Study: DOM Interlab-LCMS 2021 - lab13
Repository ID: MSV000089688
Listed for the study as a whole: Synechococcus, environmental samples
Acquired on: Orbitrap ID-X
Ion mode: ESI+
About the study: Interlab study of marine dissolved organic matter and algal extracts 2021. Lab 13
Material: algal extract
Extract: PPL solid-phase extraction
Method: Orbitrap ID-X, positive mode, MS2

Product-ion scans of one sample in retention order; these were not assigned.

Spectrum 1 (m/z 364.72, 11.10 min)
intense (over 50%): [196.40 364.72]
moderate (15 to 50%): [86.18 364.61]
faint (up to 15%): [89.15 95.18 109.21 135.21 146.85 151.25 173.54 197.40 210.43 364.58]

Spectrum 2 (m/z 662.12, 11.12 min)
intense (over 50%): [662.12]
moderate (15 to 50%): [499.91]
faint (up to 15%): [85.11 152.26 169.30 170.29 173.54 187.33 226.37 261.44 313.58 314.59 499.86 500.91]

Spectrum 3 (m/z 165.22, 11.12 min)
intense (over 50%): [165.22]
moderate (15 to 50%): [122.16]
faint (up to 15%): [77.12 79.13 92.12 95.14 105.14 107.12 107.16 109.17 120.14 135.18 150.18 165.29]

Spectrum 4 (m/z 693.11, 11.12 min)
intense (over 50%): [495.82]
moderate (15 to 50%): [227.35 245.38 251.45 325.56 496.83]
faint (up to 15%): [97.20 125.22 155.26 189.30 223.43 233.42 252.45 326.56]

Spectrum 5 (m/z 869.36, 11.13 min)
intense (over 50%): [173.54 509.85 510.86]
moderate (15 to 50%): [259.41 325.56]
faint (up to 15%): [95.18 141.23 243.36 313.58 326.56 477.80 478.07 491.85 499.35]

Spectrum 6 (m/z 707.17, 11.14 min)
intense (over 50%): [544.96 707.17]
moderate (15 to 50%): [154.28 172.30 173.54 246.41 306.49 313.58 484.88 545.97]
faint (up to 15%): [184.26 196.33 228.39 288.47]

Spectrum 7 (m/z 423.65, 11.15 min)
intense (over 50%): [423.62 423.66]
moderate (15 to 50%): [173.54]
faint (up to 15%): [89.15 95.18 109.21 183.33 195.32 223.35 239.39 291.48 377.69 423.69 423.78]

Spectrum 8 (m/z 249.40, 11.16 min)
intense (over 50%): [179.25 231.37 249.40]
moderate (15 to 50%): [121.22]
faint (up to 15%): [69.14 81.15 113.14 123.20 137.27 161.22 173.54 175.25 193.28 213.34]

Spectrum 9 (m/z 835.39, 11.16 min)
intense (over 50%): [835.39]
moderate (15 to 50%): [156.26 173.54 174.28 313.58 673.17 674.18]
faint (up to 15%): [234.38 314.59 514.92 584.02 601.04 655.14 818.36]

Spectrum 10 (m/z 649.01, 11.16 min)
intense (over 50%): [263.50 355.64 486.90 613.93 649.11]
moderate (15 to 50%): [156.29 245.47 337.61 356.64 487.90 581.87 614.94]
faint (up to 15%): [95.18 313.58]

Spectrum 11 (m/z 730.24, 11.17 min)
intense (over 50%): [730.24]
moderate (15 to 50%): [137.18 433.71 730.13]
faint (up to 15%): [152.21 173.54 173.55 231.35 279.51 313.59 415.68 434.72 469.82 601.88]

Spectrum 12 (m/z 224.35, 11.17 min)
intense (over 50%): [114.08]
moderate (15 to 50%): [93.16 142.10 160.13 165.22 183.17 224.35]
faint (up to 15%): [57.00 73.01 79.13 98.07 121.18 132.10 155.14]

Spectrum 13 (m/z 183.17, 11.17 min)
intense (over 50%): [114.08 119.09 142.12]
moderate (15 to 50%): [57.00 59.99 73.01 101.06 132.11 142.10]
faint (up to 15%): [91.04 98.07 155.14 160.13 183.37]

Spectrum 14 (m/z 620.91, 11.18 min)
intense (over 50%): [155.22]
moderate (15 to 50%): [173.54 241.35]
faint (up to 15%): [87.13 122.18 156.23 170.76 173.25 259.37 327.47 345.50 492.75 517.74 567.88]

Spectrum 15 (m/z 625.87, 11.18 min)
intense (over 50%): [625.87]
moderate (15 to 50%): [173.55 195.26 281.38 367.50 453.62 539.74]
faint (up to 15%): [184.60 282.32 282.38 368.50 454.63 540.75 625.93]

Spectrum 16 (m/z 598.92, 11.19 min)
intense (over 50%): [245.47 263.50]
moderate (15 to 50%): [95.18 337.61 355.64]
faint (up to 15%): [81.15 97.20 109.21 121.22 123.24 146.85 246.47 264.50 563.84]

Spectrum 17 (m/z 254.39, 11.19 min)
intense (over 50%): [198.28]
moderate (15 to 50%): [254.40]
faint (up to 15%): [67.12 83.14 87.13 91.12 93.08 93.95 101.08 106.95 127.77 130.11 160.28 173.54]

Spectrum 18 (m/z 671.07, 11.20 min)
intense (over 50%): [237.46 311.57 329.59]
moderate (15 to 50%): [219.43 312.57 330.60]
faint (up to 15%): [81.15 85.11 121.22 135.25 145.19 163.22 238.46 255.48]

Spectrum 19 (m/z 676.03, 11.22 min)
intense (over 50%): [676.03]
faint (up to 15%): [173.55 482.94 500.96 513.81 514.82 675.89 676.14]

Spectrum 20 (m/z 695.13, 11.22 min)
intense (over 50%): [327.58 497.84]
moderate (15 to 50%): [173.54 227.35 245.38 271.50 498.84 532.93]
faint (up to 15%): [125.22 171.27 189.30 328.58 533.93 695.14]

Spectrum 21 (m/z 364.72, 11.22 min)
intense (over 50%): [86.18 364.72]
moderate (15 to 50%): [196.40 210.43]
faint (up to 15%): [69.14 72.15 81.15 87.19 95.18 151.25 193.31 197.39 210.39 211.44]

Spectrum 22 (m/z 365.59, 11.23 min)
intense (over 50%): [365.59]
moderate (15 to 50%): [86.18 365.72]
faint (up to 15%): [72.15 87.19 95.18 173.54 193.31 196.40 197.40 210.43 211.43 320.52 365.68]

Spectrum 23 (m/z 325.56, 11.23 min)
intense (over 50%): [125.22 155.26 325.56]
moderate (15 to 50%): [67.12 81.15 85.19 95.18 121.22 123.24 135.25 141.27 223.43 251.45 284.58]

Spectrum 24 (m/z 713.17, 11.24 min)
intense (over 50%): [550.96 713.18]
moderate (15 to 50%): [173.54 220.35 312.49 313.59 551.96]
faint (up to 15%): [221.36 238.38 294.46 313.50 314.59 532.93 533.93]

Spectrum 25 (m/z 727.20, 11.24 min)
intense (over 50%): [564.99 727.20]
moderate (15 to 50%): [234.38 313.59 565.99]
faint (up to 15%): [173.54 252.41 308.16 308.49 314.59 326.52 327.53 686.12 687.12]

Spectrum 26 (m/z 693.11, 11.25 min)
intense (over 50%): [495.82]
moderate (15 to 50%): [173.54 205.40 227.35 245.38 325.56 496.83]
faint (up to 15%): [107.19 184.26 189.30 228.36 233.42 251.45 269.48]

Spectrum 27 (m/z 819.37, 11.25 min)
intense (over 50%): [173.54 819.37]
moderate (15 to 50%): [657.16 658.16]
faint (up to 15%): [158.27 173.53 173.55 229.37 311.57 313.58 489.11 639.14 801.35 802.35]

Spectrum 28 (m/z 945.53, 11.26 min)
intense (over 50%): [621.10 622.11]
moderate (15 to 50%): [290.50 313.58 783.32 784.32 945.53]
faint (up to 15%): [291.50 308.53 309.53 314.59 364.61 382.64 383.64]

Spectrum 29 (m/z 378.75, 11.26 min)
intense (over 50%): [196.40 378.75]
moderate (15 to 50%): [100.21 210.43 301.48 347.53]
faint (up to 15%): [173.54 173.55 197.40 232.31 245.36 250.33 285.43 329.50]

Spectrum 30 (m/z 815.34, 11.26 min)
intense (over 50%): [653.13 654.13 815.34]
moderate (15 to 50%): [304.49 635.10 636.10]
faint (up to 15%): [173.54 313.58 322.52 378.60 396.63 653.06 797.32 798.32]
